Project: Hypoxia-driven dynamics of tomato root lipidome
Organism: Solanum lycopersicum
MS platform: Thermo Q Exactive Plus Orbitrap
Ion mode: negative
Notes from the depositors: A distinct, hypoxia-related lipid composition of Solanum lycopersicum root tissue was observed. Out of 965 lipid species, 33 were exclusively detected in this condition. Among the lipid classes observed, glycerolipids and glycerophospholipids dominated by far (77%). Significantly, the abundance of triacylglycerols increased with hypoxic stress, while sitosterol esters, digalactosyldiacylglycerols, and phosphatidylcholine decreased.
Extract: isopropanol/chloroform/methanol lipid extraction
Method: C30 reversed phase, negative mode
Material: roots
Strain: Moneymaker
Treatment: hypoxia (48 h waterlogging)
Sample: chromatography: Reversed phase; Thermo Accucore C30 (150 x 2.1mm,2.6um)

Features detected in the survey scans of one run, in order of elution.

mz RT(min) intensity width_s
124.9902 16.58 5.1e4 24
158.8920 16.58 4.9e4 10
158.9676 16.61 1.1e5 27
111.0074 16.61 6.1e4 24
144.9163 16.61 5.2e4 18
113.0231 16.63 2.6e5 21
112.9803 16.63 2.1e5 63
259.9007 16.63 2.1e5 16
332.8267 16.63 1.7e5 23
201.8585 16.63 1.1e5 15
256.9063 16.63 9.0e4 16
699.4980 16.63 8.7e4 47
159.0391 16.63 8.0e4 27
322.7979 16.63 7.8e4 19
144.9794 16.63 5.1e4 11
200.8583 16.66 4.5e5 16
844.6078 16.66 3.8e5 13
475.3795 16.69 2.1e5 13
112.9446 16.69 2.0e5 13
814.6061 16.69 1.2e5 10
115.8782 16.69 7.8e4 13
158.9800 16.69 7.0e4 56
410.8431 16.69 5.5e4 18
334.8237 16.69 5.3e4 26
749.5343 16.71 3.5e5 8
115.9153 16.71 9.1e4 16
490.7862 16.71 6.5e4 19
840.6129 16.71 4.9e4 10
158.8921 16.74 9.0e4 8
138.0185 16.80 2.3e5 114
642.5469 16.80 1.7e5 16
704.5237 16.80 6.2e4 11
738.5075 16.82 1.7e5 11
113.0237 16.85 2.0e5 14
193.9308 16.88 5.7e4 21
768.5555 16.90 3.9e5 11
127.0388 16.90 1.1e5 63
891.4684 16.90 7.9e4 10
712.4926 16.90 7.2e4 11
146.9223 16.93 2.9e5 19
930.6599 16.93 2.5e5 10
643.1789 16.93 2.3e5 24
112.9455 16.93 1.9e5 13
521.3404 16.96 1.3e5 15
158.9090 16.96 7.6e4 24
842.5914 16.96 4.9e4 10
806.5916 16.98 5.4e4 11
134.9206 17.01 1.4e5 19
144.9162 17.01 6.6e4 23
144.9272 17.01 5.5e4 24
116.9307 17.01 5.5e4 84
115.9249 17.01 5.3e4 63
112.9806 17.04 2.4e5 32
112.9461 17.04 1.7e5 8
303.8986 17.04 1.7e5 65
583.1367 17.04 1.3e5 37
115.9152 17.04 1.2e5 37
330.8572 17.04 1.1e5 52
547.3619 17.04 1.0e5 79
115.8797 17.04 8.2e4 19
115.9406 17.04 7.4e4 89
116.9229 17.04 5.9e4 53
417.8760 17.04 5.7e4 11
112.9907 17.04 5.5e4 137
846.6304 17.04 5.3e4 11
142.9279 17.06 5.1e5 52
257.9086 17.06 1.1e5 69
158.8921 17.06 8.2e4 23
844.6076 17.09 3.5e5 15
589.4842 17.09 2.4e5 11
703.4770 17.09 7.3e4 11
826.5609 17.12 1.7e5 11
134.9264 17.12 7.4e4 18
840.5764 17.15 5.9e4 16
598.5419 17.17 9.2e4 11
112.9977 17.17 8.6e4 23
666.5295 17.17 8.0e4 8
832.6080 17.20 3.3e5 11
856.6078 17.20 3.2e5 11
756.5557 17.20 2.0e5 11
156.8939 17.20 1.4e5 52
193.9308 17.20 5.9e4 24
770.5712 17.20 5.3e4 8
158.8921 17.23 1.0e5 15
801.5746 17.25 9.8e4 11
794.5710 17.25 8.0e4 10
158.9107 17.25 6.4e4 26
116.8869 17.25 5.0e4 13
112.9804 17.28 2.2e5 29
204.8820 17.28 8.3e4 82
116.9689 17.28 5.2e4 24
130.9278 17.31 3.3e5 31
338.8578 17.31 8.2e4 63
205.8834 17.31 5.3e4 19
101.9323 17.33 5.5e5 95
189.9204 17.33 5.2e5 310
216.8534 17.33 4.9e5 6
160.9174 17.33 3.0e5 61
259.9007 17.33 2.9e5 31
131.9144 17.33 2.5e5 105
199.8505 17.33 2.2e5 61
102.9306 17.33 1.5e5 105
201.8585 17.33 1.5e5 13
256.9064 17.33 1.4e5 34
157.9000 17.33 1.3e5 26
217.8535 17.33 1.2e5 8
127.0388 17.33 1.1e5 21
160.9345 17.33 9.4e4 73
158.9811 17.33 9.3e4 86
119.9231 17.33 8.8e4 71
135.8937 17.33 8.7e4 39
260.8993 17.33 8.4e4 34
198.8638 17.33 7.7e4 34
335.8562 17.33 7.5e4 61
274.8959 17.33 6.0e4 39
161.9176 17.33 6.0e4 16
101.9227 17.36 1.4e5 105
116.9315 17.36 8.0e4 92
629.1270 17.36 5.9e4 10
130.9278 17.39 2.5e5 18
535.4160 17.39 2.0e5 11
115.9595 17.39 1.0e5 56
112.9809 17.41 2.1e5 16
112.9804 17.41 2.1e5 40
112.9976 17.41 9.0e4 16
827.5905 17.47 1.7e5 11
854.6283 17.47 8.0e4 13
763.5502 17.47 5.8e4 13
158.9683 17.49 9.8e4 56
115.8785 17.49 9.1e4 13
213.9103 17.52 2.0e5 76
333.8561 17.55 1.1e5 61
322.7979 17.55 7.9e4 42
112.9977 17.55 7.6e4 18
136.8905 17.57 2.0e5 37
101.9400 17.57 1.1e5 234
200.8507 17.57 5.6e4 24
158.9110 17.60 5.9e4 13
549.2979 17.60 5.7e4 18
324.7949 17.60 5.1e4 66
144.9174 17.60 4.9e4 34
142.9279 17.63 4.9e5 13
159.0394 17.66 7.5e4 21
332.8554 17.66 7.0e4 26
144.9166 17.66 6.6e4 82
112.9971 17.66 6.2e4 16
144.9788 17.66 6.0e4 56
756.5554 17.68 3.4e5 11
471.3845 17.68 2.7e5 10
113.0234 17.68 2.4e5 13
158.8921 17.68 8.7e4 11
798.5662 17.68 8.0e4 11
944.6749 17.68 6.6e4 10
116.9679 17.68 6.2e4 100
806.5918 17.68 5.8e4 13
156.8939 17.74 1.5e5 29
965.6415 17.74 5.4e4 8
130.9278 17.76 2.9e5 32
115.9152 17.79 1.0e5 32
154.0137 17.79 4.8e4 8
206.8828 17.82 9.5e4 87
744.5556 17.82 7.8e4 11
112.9448 17.84 1.9e5 24
127.0388 17.84 9.1e4 19
116.9238 17.84 7.0e4 16
239.0596 17.84 6.7e4 15
144.8658 17.84 5.5e4 35
827.5899 17.87 1.1e5 11
693.5467 17.87 1.0e5 10
116.8864 17.87 5.5e4 34
158.8921 17.90 9.0e4 6
203.8832 17.90 6.7e4 87
112.9803 17.92 2.2e5 42
290.8659 17.92 6.5e4 15
180.9726 17.95 1.2e5 168
113.0230 17.98 2.6e5 40
551.1990 17.98 2.2e5 15
173.9254 17.98 1.5e5 95
332.8268 17.98 1.4e5 81
206.9722 17.98 1.1e5 184
112.9977 17.98 7.8e4 19
111.0074 17.98 6.4e4 76
858.6238 17.98 6.1e4 13
200.8840 17.98 5.9e4 85
991.6582 18.00 1.4e5 10
190.9205 18.03 7.2e4 95
722.5557 18.03 6.6e4 11
654.5683 18.03 5.9e4 11
756.5554 18.06 1.5e5 11
515.4471 18.06 5.6e4 16
863.6569 18.11 5.2e4 19
828.5768 18.14 1.2e5 11
170.8324 18.14 6.1e4 13
861.6508 18.17 4.9e5 19
136.8905 18.17 2.9e5 15
928.6347 18.17 1.8e5 11
248.9604 18.17 1.5e5 15
681.5122 18.17 1.4e5 10
256.9063 18.17 9.8e4 11
615.4998 18.17 9.7e4 10
212.8491 18.17 8.7e4 29
159.0396 18.17 8.6e4 48
814.6407 18.17 7.6e4 16
490.7862 18.17 6.3e4 15
196.8783 18.17 6.2e4 47
736.4232 18.17 6.0e4 6
749.5005 18.17 5.3e4 13
150.8885 18.17 5.2e4 21
132.8990 18.17 4.9e4 18
137.8907 18.17 4.9e4 13
937.5343 18.19 3.5e5 8
146.9223 18.19 3.2e5 89
121.0282 18.19 2.8e5 244
974.6247 18.19 2.1e5 15
135.8936 18.19 1.2e5 15
384.2629 18.19 1.0e5 23
294.1795 18.19 8.0e4 23
209.8494 18.19 6.3e4 169
637.5050 18.19 5.1e4 11
158.9688 18.22 7.8e4 13
862.6536 18.27 1.7e5 19
158.9677 18.27 1.1e5 73
115.9155 18.27 9.7e4 47
158.8921 18.30 6.1e4 8
922.6396 18.30 5.4e4 13
714.5079 18.33 2.7e5 10
112.9806 18.38 2.3e5 48
573.4890 18.38 5.3e4 6
870.6233 18.41 8.3e4 10
130.9278 18.44 2.2e5 18
115.9152 18.49 1.0e5 77
958.6910 18.49 7.2e4 11
173.8683 18.49 5.1e4 11
828.5767 18.52 5.5e5 11
156.8939 18.52 1.7e5 237
575.3930 18.52 1.4e5 10
158.8922 18.52 1.0e5 19
192.8897 18.52 9.6e4 71
499.3798 18.52 7.3e4 11
206.8503 18.52 5.5e4 36
178.9768 18.52 5.2e4 21
842.5894 18.54 1.7e5 16
322.7978 18.54 7.8e4 40
204.8820 18.54 7.4e4 23
200.8840 18.54 5.6e4 24
410.8427 18.54 5.5e4 40
744.5556 18.57 3.7e5 11
180.8832 18.57 7.0e4 23
332.8267 18.60 1.5e5 47
782.5709 18.60 7.1e4 10
113.0235 18.62 2.5e5 15
146.9223 18.68 2.9e5 26
515.4470 18.68 1.4e5 15
871.6306 18.68 6.9e4 8
340.8597 18.71 1.0e5 136
331.8289 18.71 6.3e4 45
334.8238 18.71 5.8e4 31
709.5625 18.71 5.6e4 24
676.5564 18.73 5.1e4 13
112.9803 18.76 2.4e5 34
844.6523 18.76 2.1e5 11
846.6229 18.76 1.1e5 15
609.5580 18.79 1.1e5 11
112.9977 18.79 8.7e4 15
906.6445 18.79 6.0e4 11
130.9278 18.81 2.4e5 23
116.9237 18.81 7.6e4 13
723.5356 18.81 5.9e4 6
677.5455 18.81 5.8e4 10
144.9798 18.81 5.1e4 50
217.8535 18.81 5.1e4 23
213.9102 18.84 2.2e5 153
118.9315 18.84 9.6e4 56
159.9819 18.84 7.3e4 36
260.8992 18.84 6.0e4 19
304.8989 18.84 5.8e4 10
144.9176 18.84 5.0e4 10
142.9279 18.87 5.2e5 131
199.8504 18.87 1.7e5 36
334.8548 18.87 1.2e5 111
115.8790 18.87 9.9e4 23
144.9283 18.87 7.4e4 174
116.8861 18.87 6.5e4 81
198.8638 18.87 6.0e4 27
144.8657 18.87 5.9e4 21
811.5193 18.89 3.0e5 10
274.8960 18.89 5.1e4 29
874.6630 18.92 3.3e5 16
251.8853 18.92 6.0e4 47
138.0185 18.95 2.6e5 131
329.9019 18.95 5.6e4 68
782.5710 18.97 2.9e5 10
259.9008 18.97 2.1e5 58
113.0239 18.97 2.1e5 19
649.5207 18.97 1.6e5 10
127.0388 18.97 9.8e4 34
112.9800 19.00 1.9e5 13
763.5156 19.00 5.5e4 10
146.9222 19.03 2.8e5 18
130.9277 19.03 2.1e5 10
112.9450 19.03 2.0e5 11
158.9678 19.03 9.8e4 37
112.9909 19.03 6.6e4 24
728.5253 19.03 5.2e4 10
529.4628 19.06 2.6e5 13
307.9047 19.06 5.1e4 31
946.6911 19.08 1.8e5 11
113.0229 19.11 2.4e5 11
910.6240 19.11 9.3e4 10
158.8921 19.11 7.6e4 10
115.9607 19.11 7.2e4 24
159.0408 19.11 6.8e4 32
112.9804 19.14 2.1e5 32
407.1689 19.14 1.1e5 23
796.5869 19.14 9.6e4 11
956.6140 19.14 8.7e4 10
111.0074 19.19 5.2e4 95
313.0788 19.24 8.7e4 13
112.9451 19.27 2.0e5 42
239.0595 19.27 1.2e5 10
165.0400 19.27 6.0e4 11
919.5002 19.27 5.6e4 10
668.5841 19.30 9.5e4 10
736.5721 19.30 6.0e4 8
117.0180 19.35 3.7e5 6
112.9803 19.35 2.8e5 45
128.9273 19.35 2.6e5 13
158.9899 19.35 1.8e5 6
144.9767 19.35 1.5e5 6
146.9380 19.35 1.1e5 10
146.9302 19.35 6.9e4 8
202.9283 19.35 5.3e4 11
112.9977 19.38 7.9e4 29
134.8935 19.40 4.8e5 35
868.6077 19.40 9.6e4 11
115.9157 19.43 9.0e4 23
547.3621 19.43 6.7e4 27
854.5921 19.46 4.2e5 13
874.6635 19.46 2.2e5 16
872.6382 19.46 8.1e4 13
144.9164 19.46 6.4e4 79
629.1270 19.46 6.2e4 26
200.8840 19.46 5.3e4 55
113.0229 19.48 3.3e5 16
158.9678 19.48 1.0e5 32
115.9154 19.48 1.0e5 35
208.8849 19.48 5.1e4 37
884.6391 19.57 3.1e5 10
529.4629 19.57 2.1e5 15
652.5873 19.57 6.8e4 8
812.5720 19.59 4.0e5 10
856.6020 19.65 7.9e4 21
577.4994 19.67 5.9e4 23
138.0185 19.70 2.5e5 63
160.9783 19.70 1.8e5 244
158.9677 19.70 1.1e5 27
158.9090 19.70 9.0e4 63
203.8832 19.70 8.3e4 73
144.9587 19.73 7.4e4 116
196.8539 19.73 5.6e4 76
107.9250 19.73 5.0e4 16
113.0228 19.75 2.6e5 16
191.1071 19.75 5.4e4 95
206.8828 19.78 1.0e5 205
872.6393 19.83 3.5e5 11
158.8922 19.83 1.0e5 31
127.0388 19.83 9.8e4 34
856.6523 19.86 1.4e5 10
299.9193 19.86 5.4e4 34
112.9461 19.89 1.7e5 15
826.5974 19.89 1.4e5 10
216.8534 19.91 4.6e5 6
130.9278 19.91 2.8e5 52
210.9160 19.91 1.6e5 45
201.8585 19.91 1.5e5 13
256.9063 19.91 1.3e5 27
157.9000 19.91 1.2e5 79
115.9153 19.91 1.2e5 21
115.9607 19.91 1.0e5 18
115.9155 19.91 1.0e5 27
160.9901 19.91 9.6e4 95
217.8535 19.91 9.5e4 6
116.9238 19.91 8.1e4 14
116.9315 19.91 7.6e4 178
198.8638 19.91 7.4e4 8
214.9089 19.91 7.2e4 35
260.8993 19.91 7.0e4 16
144.9163 19.91 6.6e4 19
274.8960 19.91 6.4e4 21
242.9056 19.91 5.3e4 11
914.6140 19.91 4.8e4 13
134.9206 19.94 1.7e5 153
160.9345 19.94 1.2e5 95
115.8795 19.97 9.7e4 18
332.8554 19.97 6.8e4 19
200.8508 19.97 5.4e4 39
220.8771 20.02 3.5e5 340
784.5867 20.02 2.7e5 10
322.7979 20.02 9.1e4 42
840.6133 20.02 6.1e4 10
